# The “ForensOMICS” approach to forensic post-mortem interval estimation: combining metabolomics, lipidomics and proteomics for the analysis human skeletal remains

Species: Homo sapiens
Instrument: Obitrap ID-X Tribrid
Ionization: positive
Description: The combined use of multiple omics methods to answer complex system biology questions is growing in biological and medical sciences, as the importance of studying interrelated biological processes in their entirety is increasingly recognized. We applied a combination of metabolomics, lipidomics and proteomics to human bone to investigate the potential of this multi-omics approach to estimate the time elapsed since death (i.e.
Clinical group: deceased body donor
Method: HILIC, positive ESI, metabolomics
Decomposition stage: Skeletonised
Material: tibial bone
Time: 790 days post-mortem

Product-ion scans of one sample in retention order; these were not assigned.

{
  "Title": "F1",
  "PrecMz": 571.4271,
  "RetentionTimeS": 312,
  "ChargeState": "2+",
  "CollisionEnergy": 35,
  "mzs": [130.9153,133.0852,173.4567,173.4661,177.1114,185.2975,196.6260,228.0495,232.9905,261.1537,341.2186,439.4747,445.6352,445.6723,448.6525,532.8907,588.1054,613.1268,617.5734,640.5562,894.1364,922.0576],
  "intensities": [10,52,100,41,26,10,10,10,11,10,12,11,12,11,11,12,11,12,14,12,11,14]
}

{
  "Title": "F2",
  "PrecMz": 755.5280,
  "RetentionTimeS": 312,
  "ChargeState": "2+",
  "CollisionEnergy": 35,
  "mzs": [133.0852,140.8502,141.4816,147.3462,147.3543,147.3634,147.3720,173.4564,173.4634,177.1114,262.5846,266.6310,288.7675,382.4016,509.2148,548.0887,839.2797,915.3722,943.5811,1047.8083,1067.3649,1455.8386],
  "intensities": [100,20,20,21,58,38,29,30,46,49,23,24,27,24,26,27,24,23,26,29,28,29]
}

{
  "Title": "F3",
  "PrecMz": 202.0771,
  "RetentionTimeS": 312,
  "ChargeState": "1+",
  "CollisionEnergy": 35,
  "mzs": [54.0823,74.9578,87.0241,202.0767],
  "intensities": [3,3,3,100]
}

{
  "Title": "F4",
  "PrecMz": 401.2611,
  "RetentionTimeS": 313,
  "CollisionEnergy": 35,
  "mzs": [86.9806,89.0594,133.0854,184.0000,266.3286,312.2387,364.9242,394.0457],
  "intensities": [40,100,81,43,44,47,42,44]
}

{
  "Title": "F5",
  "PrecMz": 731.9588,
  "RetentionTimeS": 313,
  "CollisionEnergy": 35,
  "mzs": [87.0442,89.0599,133.0862,177.1121,199.1254,221.1388,386.7121,398.7758,413.1471,433.3000,450.0727,564.5102,620.8906],
  "intensities": [30,100,99,20,20,20,21,19,17,17,15,17,19]
}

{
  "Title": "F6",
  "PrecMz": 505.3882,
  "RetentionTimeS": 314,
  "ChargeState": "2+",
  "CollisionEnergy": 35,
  "mzs": [111.2770,117.0901,133.0852,134.5202,134.8634,156.2146,156.6913,173.4615,173.5029,174.0920,177.1113,187.0150,198.9097,221.1380,257.3264,362.2213,574.9400,635.3824,639.3304,966.3359],
  "intensities": [5,7,49,5,6,6,6,100,7,9,24,7,7,14,9,18,10,8,8,8]
}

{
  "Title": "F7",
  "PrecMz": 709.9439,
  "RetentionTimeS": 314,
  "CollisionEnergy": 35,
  "mzs": [87.0441,89.0599,100.0434,127.9351,133.0863,177.1119,306.7626,389.8757,531.8114],
  "intensities": [28,100,12,12,44,22,15,12,13]
}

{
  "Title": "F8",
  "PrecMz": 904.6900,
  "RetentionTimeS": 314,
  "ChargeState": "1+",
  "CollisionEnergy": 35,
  "mzs": [104.8498,128.0589,130.9971,133.0854,193.9260,200.8969,245.9698,250.2139,280.8578,336.2210,396.0195,400.4376,414.4640,463.0836,486.3355,493.2927,499.3864],
  "intensities": [45,48,50,100,62,61,60,65,70,75,81,65,70,85,75,78,76]
}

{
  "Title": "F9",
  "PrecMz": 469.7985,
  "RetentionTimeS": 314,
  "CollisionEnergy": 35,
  "mzs": [79.0984,89.0593,100.1333,105.0691,124.0095,133.0855,197.0831],
  "intensities": [50,96,40,68,47,100,48]
}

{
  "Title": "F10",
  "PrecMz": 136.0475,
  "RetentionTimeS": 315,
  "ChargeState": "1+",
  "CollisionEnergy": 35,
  "mzs": [50.4529,51.3555,55.3046,57.5994,62.1387,67.6719,90.5048,118.0393,136.0499],
  "intensities": [6,7,8,6,6,5,6,7,100]
}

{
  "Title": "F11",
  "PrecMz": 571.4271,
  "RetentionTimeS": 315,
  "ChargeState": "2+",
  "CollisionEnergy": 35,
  "mzs": [111.6058,117.0904,121.9423,127.3274,133.0853,139.1885,141.1396,142.4511,142.6010,173.4553,173.4649,177.1115,184.3372,188.9574,198.0466,221.1375,222.1406,266.1262,301.6989,428.2599,474.4619,844.8189],
  "intensities": [11,14,12,15,83,13,13,11,12,80,100,50,15,14,19,36,18,14,14,19,16,20]
}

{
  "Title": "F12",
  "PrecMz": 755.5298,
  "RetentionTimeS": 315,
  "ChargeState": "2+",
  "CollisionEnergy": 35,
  "mzs": [130.7879,133.0851,134.0889,173.4535,173.4627,177.1116,290.1110,403.7530,447.8634,655.1599],
  "intensities": [8,37,8,22,100,21,10,10,10,10]
}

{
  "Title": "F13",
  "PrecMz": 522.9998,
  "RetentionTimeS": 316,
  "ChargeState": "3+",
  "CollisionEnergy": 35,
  "mzs": [133.0852,133.0899,161.0813,173.4557,173.4648,177.1110,180.7070,199.1235,201.7062,221.1371,270.3265,305.9936,324.8839,335.5193,363.9417,697.4413,819.8649,1000.5159,1001.7029,1082.0045,1146.2344,1319.4769],
  "intensities": [100,19,17,36,43,40,18,16,16,42,17,22,19,20,18,20,18,19,21,25,21,20]
}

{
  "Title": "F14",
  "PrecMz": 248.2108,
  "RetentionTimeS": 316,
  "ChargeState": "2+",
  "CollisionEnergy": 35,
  "mzs": [72.0803,72.4198,72.4391,81.0695,87.1181,92.7840,95.3257,95.7938,98.1678,102.1330,106.4236,112.7554,123.1164,173.4614,238.0248,259.6486,347.5860,356.2783,408.0689],
  "intensities": [97,31,27,34,30,25,29,28,32,32,27,25,40,100,29,27,28,53,29]
}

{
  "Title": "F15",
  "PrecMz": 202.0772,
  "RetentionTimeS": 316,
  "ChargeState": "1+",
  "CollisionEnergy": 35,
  "mzs": [55.0184,145.1474,152.9056,202.0770],
  "intensities": [3,3,3,100]
}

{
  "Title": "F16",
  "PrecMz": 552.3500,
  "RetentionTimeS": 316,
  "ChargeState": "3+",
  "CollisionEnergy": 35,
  "mzs": [141.6938,143.4778,148.8489,173.4626,177.1113,221.1375,436.2204,466.1621,498.5900,535.4541,602.9511,691.7625,831.4764,926.8928,1573.1787],
  "intensities": [9,9,9,100,43,29,14,13,16,67,14,14,15,17,16]
}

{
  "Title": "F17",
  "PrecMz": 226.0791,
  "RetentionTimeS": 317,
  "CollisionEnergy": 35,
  "mzs": [70.9111,80.0133,146.1698,222.0267,226.0791],
  "intensities": [25,26,31,28,100]
}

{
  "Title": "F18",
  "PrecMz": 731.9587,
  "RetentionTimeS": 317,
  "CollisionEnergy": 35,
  "mzs": [87.0439,89.0598,91.8739,131.0702,133.0863,177.1123,197.1985,206.0871,728.1780],
  "intensities": [20,100,14,16,65,15,13,16,17]
}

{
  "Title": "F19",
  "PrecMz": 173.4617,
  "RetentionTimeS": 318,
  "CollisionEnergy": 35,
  "mzs": [57.0838,87.8982,97.9679,98.9886],
  "intensities": [91,100,92,92]
}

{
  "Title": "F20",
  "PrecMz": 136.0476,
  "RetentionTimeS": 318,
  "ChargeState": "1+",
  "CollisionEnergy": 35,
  "mzs": [64.0177,91.0542,99.8884,114.8636,115.8688,118.0396,136.0500],
  "intensities": [8,7,7,7,8,17,100]
}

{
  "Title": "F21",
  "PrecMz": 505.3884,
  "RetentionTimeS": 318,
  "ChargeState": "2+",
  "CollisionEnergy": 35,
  "mzs": [128.7281,133.0851,144.2253,145.2586,148.4376,148.6111,155.7789,172.6404,173.4610,177.1112,178.3791,191.4416,211.2270,243.1352,292.5296,315.1459,362.2232,552.5983,637.6899,682.9538,740.3990,942.7340],
  "intensities": [12,100,13,14,14,14,15,13,95,47,17,15,18,18,17,19,35,19,20,19,23,20]
}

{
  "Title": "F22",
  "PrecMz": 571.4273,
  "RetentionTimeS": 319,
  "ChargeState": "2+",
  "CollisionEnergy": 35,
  "mzs": [133.0852,134.0885,161.6130,173.4618,177.1113,178.1144,204.1269,210.0949,221.1375,227.4541,240.8190,341.3411,342.1173,342.3440,369.9301,428.7620,587.1907,603.6927,623.6245,644.0524,697.4368,723.4391],
  "intensities": [57,11,9,100,49,11,10,9,15,10,10,12,11,12,10,16,11,11,11,12,13,12]
}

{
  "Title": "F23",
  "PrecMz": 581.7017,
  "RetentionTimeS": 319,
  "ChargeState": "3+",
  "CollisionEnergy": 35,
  "mzs": [147.3382,147.3471,147.3551,147.3635,147.3727,147.3810,167.7475,173.4621,177.1111,242.2341,282.2779,283.5192,469.5781,537.5338,598.8142,623.9666,771.8602,773.1779,900.2330,951.0580,1489.1000,1534.7903],
  "intensities": [48,47,74,79,64,51,48,78,100,51,77,52,50,88,56,52,59,58,60,57,61,58]
}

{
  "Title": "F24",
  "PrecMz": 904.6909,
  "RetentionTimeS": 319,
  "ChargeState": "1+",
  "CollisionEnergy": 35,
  "mzs": [106.1389,133.0848,231.0141,238.9627,239.0056,364.2179,440.4814,642.9481],
  "intensities": [56,81,79,98,81,100,95,98]
}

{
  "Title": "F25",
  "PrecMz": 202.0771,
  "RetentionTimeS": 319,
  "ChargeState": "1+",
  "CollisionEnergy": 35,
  "mzs": [53.4097,56.4057,59.2021,143.6469,159.0434,159.1703,173.4563,173.4658,202.0768],
  "intensities": [3,3,3,3,3,3,14,10,100]
}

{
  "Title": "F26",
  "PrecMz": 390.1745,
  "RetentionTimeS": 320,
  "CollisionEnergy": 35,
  "mzs": [93.0847,106.8849,109.9955,345.1516,364.9170,385.0909,387.8434,390.1742],
  "intensities": [9,9,9,12,9,9,9,100]
}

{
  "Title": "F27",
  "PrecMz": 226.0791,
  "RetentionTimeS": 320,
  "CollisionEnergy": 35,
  "mzs": [64.8505,66.3125,85.4459,87.8894,145.9273,163.6624,173.4634,226.0792],
  "intensities": [34,39,33,34,38,38,97,100]
}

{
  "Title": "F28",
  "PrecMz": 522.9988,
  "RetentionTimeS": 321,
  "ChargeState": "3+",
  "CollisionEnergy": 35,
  "mzs": [133.0853,143.0804,170.2317,173.4591,177.1110,199.1242,221.1383,227.2993,241.6739,241.9204,263.3995,268.2131,286.3721,290.2770,395.4781,412.9216,799.2666,1287.2155,1324.0143],
  "intensities": [46,7,9,100,24,17,12,10,10,11,10,11,10,11,11,11,11,12,14]
}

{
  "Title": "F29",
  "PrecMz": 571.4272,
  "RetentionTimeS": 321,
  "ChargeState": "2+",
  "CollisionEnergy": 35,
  "mzs": [114.3960,126.5555,131.7552,133.0852,134.0885,146.9362,160.1749,162.3968,173.4597,177.1113,180.4057,221.1375,221.6390,224.9209,249.5606,286.3851,484.2992,493.3333,500.8853,832.4460,903.9026,914.7488],
  "intensities": [12,14,13,100,16,14,14,13,22,46,18,38,22,15,17,16,16,18,20,19,19,18]
}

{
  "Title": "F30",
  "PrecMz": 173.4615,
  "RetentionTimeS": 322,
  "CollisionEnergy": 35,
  "mzs": [53.8388,62.5683,68.2197,79.1640,83.1310,96.5742,100.8319,132.6380,147.3368,147.3463,147.3557,147.3652,147.3749,147.3837,173.4641],
  "intensities": [48,54,54,49,45,51,50,49,66,75,90,84,57,50,100]
}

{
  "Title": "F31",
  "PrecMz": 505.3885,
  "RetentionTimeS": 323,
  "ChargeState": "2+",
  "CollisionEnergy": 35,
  "mzs": [101.8075,101.8752,105.3150,105.3259,119.7317,133.0852,134.1047,139.9153,155.0979,159.6428,173.4616,177.1113,199.1243,221.1377,283.1015,321.9417,362.2214,497.3757,725.0617,810.9745,992.5997],
  "intensities": [6,6,8,7,7,66,9,8,18,10,100,41,31,19,12,11,21,12,12,12,14]
}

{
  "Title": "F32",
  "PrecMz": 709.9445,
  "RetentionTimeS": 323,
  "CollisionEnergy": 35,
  "mzs": [87.0440,87.9135,89.0598,96.0885,133.0861,194.0152,496.2694,664.4548],
  "intensities": [26,12,100,10,62,11,16,14]
}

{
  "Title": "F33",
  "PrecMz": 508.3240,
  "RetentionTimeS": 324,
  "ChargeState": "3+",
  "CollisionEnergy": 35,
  "mzs": [133.0851,140.0120,140.9013,143.4854,173.4548,173.4638,177.1111,199.1246,203.6188,221.1362,245.4117,313.8772,485.5472,491.4284,619.4803,1063.2942,1298.2756],
  "intensities": [100,17,17,15,39,70,68,27,18,31,19,19,24,94,21,22,25]
}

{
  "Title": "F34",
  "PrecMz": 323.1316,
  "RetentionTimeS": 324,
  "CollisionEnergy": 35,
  "mzs": [62.0940,71.9538,91.0887,95.9099,129.1682,152.1591,223.8273,279.1049,323.1310],
  "intensities": [7,8,9,8,8,8,9,11,100]
}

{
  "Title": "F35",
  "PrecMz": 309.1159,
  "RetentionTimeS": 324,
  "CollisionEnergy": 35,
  "mzs": [59.0487,75.0624,111.9567,133.9176,234.7373,263.1103,309.1160],
  "intensities": [48,12,15,14,15,13,100]
}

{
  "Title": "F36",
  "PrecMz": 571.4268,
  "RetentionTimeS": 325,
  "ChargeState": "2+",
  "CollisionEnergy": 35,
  "mzs": [129.0959,133.0851,134.0884,147.7172,173.4542,173.4635,176.1800,177.1112,190.8596,209.1839,221.1372,245.6563,246.0103,273.9997,304.1758,318.2626,362.0364,563.4166,680.4080,724.4364,758.2509,861.6629],
  "intensities": [11,97,17,12,31,100,12,46,12,13,23,14,14,14,13,15,17,33,20,16,16,17]
}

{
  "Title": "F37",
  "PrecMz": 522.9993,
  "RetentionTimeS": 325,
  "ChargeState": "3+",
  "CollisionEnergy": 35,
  "mzs": [133.0851,168.6456,170.0013,172.5717,173.4637,177.1110,199.1246,204.5993,221.1371,225.7766,337.6126,347.4853,471.4032,1034.8604,1414.0905],
  "intensities": [100,20,20,21,77,29,26,17,41,19,25,21,22,22,26]
}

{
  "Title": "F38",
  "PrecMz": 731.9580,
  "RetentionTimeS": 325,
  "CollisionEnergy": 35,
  "mzs": [86.0881,87.0440,89.0598,89.9064,92.9791,133.0861,134.0892,174.1554,177.1128,221.1385,250.1096,277.9652,297.0726,395.8106,408.8929],
  "intensities": [10,28,100,10,9,84,12,10,35,14,11,13,11,11,11]
}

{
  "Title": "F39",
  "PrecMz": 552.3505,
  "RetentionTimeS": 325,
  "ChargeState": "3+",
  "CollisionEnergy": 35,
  "mzs": [147.3375,147.3461,147.3553,147.3639,147.3736,173.4632,177.1115,179.5615,187.6983,234.2633,243.1492,291.4483,347.6219,400.3566,425.3824,535.4557,567.2502,718.4578,805.2829,817.5734,1316.7441,1418.5156],
  "intensities": [29,32,52,40,34,44,38,26,25,24,33,29,31,25,25,100,28,31,32,29,33,33]
}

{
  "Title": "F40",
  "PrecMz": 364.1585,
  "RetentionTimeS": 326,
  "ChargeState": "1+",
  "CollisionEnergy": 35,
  "mzs": [98.0551,120.0801,208.0692,241.8313,325.0949,364.1582],
  "intensities": [4,6,5,4,5,100]
}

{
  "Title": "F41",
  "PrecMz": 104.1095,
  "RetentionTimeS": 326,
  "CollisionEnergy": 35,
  "mzs": [58.0648,59.0726,60.0804,104.1064],
  "intensities": [16,3,43,100]
}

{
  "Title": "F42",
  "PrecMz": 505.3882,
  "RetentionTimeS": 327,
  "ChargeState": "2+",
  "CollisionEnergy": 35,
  "mzs": [117.0901,132.9896,133.0851,147.3411,147.3525,147.3615,147.3709,147.3904,169.3314,173.4639,177.1111,188.7183,221.1377,254.5029,350.3780,362.2214,362.7243,409.2492,472.4089,525.4672,547.3287,591.3585],
  "intensities": [14,14,100,17,21,44,22,16,16,18,52,16,29,16,18,53,18,18,19,17,22,18]
}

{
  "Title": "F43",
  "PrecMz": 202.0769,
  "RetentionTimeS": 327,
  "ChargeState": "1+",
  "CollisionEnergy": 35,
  "mzs": [61.9983,62.0001,97.9252,100.0189,102.1048,129.9068,137.9378,173.9570,202.0768],
  "intensities": [3,3,3,3,3,3,3,3,100]
}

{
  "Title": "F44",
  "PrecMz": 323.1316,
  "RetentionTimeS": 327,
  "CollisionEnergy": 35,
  "mzs": [88.0178,155.8922,245.7616,323.1312],
  "intensities": [8,10,11,100]
}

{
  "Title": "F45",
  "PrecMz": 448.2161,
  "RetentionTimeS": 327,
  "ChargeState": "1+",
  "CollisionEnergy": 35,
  "mzs": [144.0526,174.0800,250.1516,272.1535,403.1932,448.2156],
  "intensities": [3,3,5,3,8,100]
}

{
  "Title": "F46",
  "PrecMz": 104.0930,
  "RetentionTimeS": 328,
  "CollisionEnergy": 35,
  "mzs": [58.0648,59.0727,60.0805],
  "intensities": [28,7,100]
}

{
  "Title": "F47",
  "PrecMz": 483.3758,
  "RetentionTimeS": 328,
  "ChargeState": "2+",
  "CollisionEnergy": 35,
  "mzs": [96.5521,99.1544,101.5909,102.7770,105.4446,112.4487,113.6438,120.0801,127.9499,133.0852,147.3352,147.3468,147.3551,147.3658,147.3757,173.4604,177.1119,244.9567,272.0129,283.1724,284.1770,867.3365],
  "intensities": [27,26,28,26,26,27,33,78,36,75,44,62,68,68,75,100,48,40,45,55,70,50]
}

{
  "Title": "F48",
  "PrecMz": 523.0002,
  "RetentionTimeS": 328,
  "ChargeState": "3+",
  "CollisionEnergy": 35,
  "mzs": [133.0853,135.9062,138.1133,173.4605,175.4606,177.1113,183.1722,192.0580,346.9647,351.0883,377.3265,574.3568,834.0325],
  "intensities": [41,11,9,100,11,36,10,14,13,13,13,13,16]
}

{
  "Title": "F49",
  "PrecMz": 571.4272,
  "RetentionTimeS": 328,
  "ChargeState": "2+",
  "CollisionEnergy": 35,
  "mzs": [107.3007,129.4985,130.8183,133.0852,134.0886,140.5722,150.8020,154.8420,173.4621,177.1114,187.6415,197.8984,198.3317,199.1246,199.9699,221.1368,265.7260,342.8556,343.9890,409.7587,700.3895,724.4371],
  "intensities": [12,13,12,100,19,13,12,13,92,60,14,17,17,16,18,22,16,18,17,18,17,21]
}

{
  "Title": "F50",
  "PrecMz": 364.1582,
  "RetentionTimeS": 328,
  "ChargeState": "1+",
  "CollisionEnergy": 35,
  "mzs": [64.0203,89.0593,89.8717,132.0649,132.9982,147.1543,153.9124,198.8934,208.1047,247.7836,319.1360,324.1178,346.1476,364.1579],
  "intensities": [1,3,1,2,1,1,1,2,4,2,5,2,4,100]
}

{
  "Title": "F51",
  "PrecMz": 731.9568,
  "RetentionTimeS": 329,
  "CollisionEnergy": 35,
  "mzs": [87.0441,89.0599,93.0374,133.0862,158.1674,193.7720,389.7332,507.4555,640.5030,683.3896,711.8207],
  "intensities": [15,100,11,61,10,12,12,12,11,11,11]
}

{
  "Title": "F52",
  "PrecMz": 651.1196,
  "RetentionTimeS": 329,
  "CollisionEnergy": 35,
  "mzs": [89.0591,133.0852,177.1119,233.1303,428.7685,550.4679],
  "intensities": [100,71,52,32,31,41]
}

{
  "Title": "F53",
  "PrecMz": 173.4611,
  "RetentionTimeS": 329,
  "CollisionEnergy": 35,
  "mzs": [55.0837,63.0498,87.9944,115.9186],
  "intensities": [90,84,75,100]
}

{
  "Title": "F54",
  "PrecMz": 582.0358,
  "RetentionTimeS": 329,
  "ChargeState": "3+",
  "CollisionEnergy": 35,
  "mzs": [173.4554,173.4653,177.1112,204.8947,219.2122,221.1374,232.2556,282.2749,284.5802,301.0528,348.2087,377.9344,456.1279,605.9575,770.8387,838.4189,914.4240,950.4896,1249.4268,1554.6412],
  "intensities": [100,98,25,14,16,20,17,16,15,16,17,19,18,16,17,22,18,16,24,22]
}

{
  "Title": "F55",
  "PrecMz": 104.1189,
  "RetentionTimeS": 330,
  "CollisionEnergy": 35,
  "mzs": [58.0648,59.0726,60.0804],
  "intensities": [23,5,100]
}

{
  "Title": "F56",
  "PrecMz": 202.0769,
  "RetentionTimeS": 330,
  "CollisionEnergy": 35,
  "mzs": [57.1696,63.3724,69.6040,69.8377,71.1903,71.9298,173.4580,185.7374,192.6072,202.0770],
  "intensities": [3,3,3,3,3,3,37,4,4,100]
}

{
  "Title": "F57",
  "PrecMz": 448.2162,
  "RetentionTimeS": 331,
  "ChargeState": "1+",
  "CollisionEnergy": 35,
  "mzs": [69.9626,74.0769,153.0142,340.1779,367.1815,390.7868,403.1936,416.8548,448.2149],
  "intensities": [3,2,2,3,3,3,4,2,100]
}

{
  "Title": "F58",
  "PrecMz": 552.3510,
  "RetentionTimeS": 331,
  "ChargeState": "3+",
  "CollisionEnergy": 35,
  "mzs": [142.8372,144.7205,149.6142,149.7363,152.4814,170.3092,173.4551,173.4628,177.1115,221.1374,230.8314,243.1500,251.6636,397.2449,535.4564,540.1364,817.0356],
  "intensities": [13,14,13,13,13,14,19,34,44,37,16,27,23,18,100,18,19]
}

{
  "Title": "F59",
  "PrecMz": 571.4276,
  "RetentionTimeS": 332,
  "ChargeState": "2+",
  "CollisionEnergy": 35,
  "mzs": [116.9769,120.9526,133.0852,134.0884,135.2029,140.1029,173.4558,173.4650,177.1112,199.1245,218.4512,225.9711,229.2691,235.9254,238.3429,242.0040,341.3408,353.2490,563.9163,615.5519,653.0331,983.5807],
  "intensities": [11,11,100,24,11,12,38,47,48,25,15,14,14,16,14,17,25,17,24,17,18,19]
}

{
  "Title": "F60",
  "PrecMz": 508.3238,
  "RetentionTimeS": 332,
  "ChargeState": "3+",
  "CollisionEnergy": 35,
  "mzs": [133.0853,143.1923,150.1042,152.9299,173.4570,173.4661,174.9861,177.1111,187.5389,193.7487,221.1371,273.8683,289.8585,350.5881,491.4290,500.5201,973.4526,1370.3511],
  "intensities": [100,12,16,15,69,38,15,35,15,15,22,18,18,20,86,18,17,20]
}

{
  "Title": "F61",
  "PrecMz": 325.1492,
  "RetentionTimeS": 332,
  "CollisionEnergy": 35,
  "mzs": [70.0647,85.9117,130.0779,254.1122],
  "intensities": [100,12,13,16]
}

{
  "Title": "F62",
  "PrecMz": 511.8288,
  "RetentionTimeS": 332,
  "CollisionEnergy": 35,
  "mzs": [87.0439,89.0594,110.1046,113.9701,133.0855,159.0114,180.9384,219.1599,327.2016],
  "intensities": [52,100,32,31,58,33,30,29,77]
}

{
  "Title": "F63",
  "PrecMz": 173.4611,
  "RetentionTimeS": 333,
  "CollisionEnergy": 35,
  "mzs": [51.0383,51.9164,56.0810,87.1091,102.0996,107.8873],
  "intensities": [81,88,90,86,95,100]
}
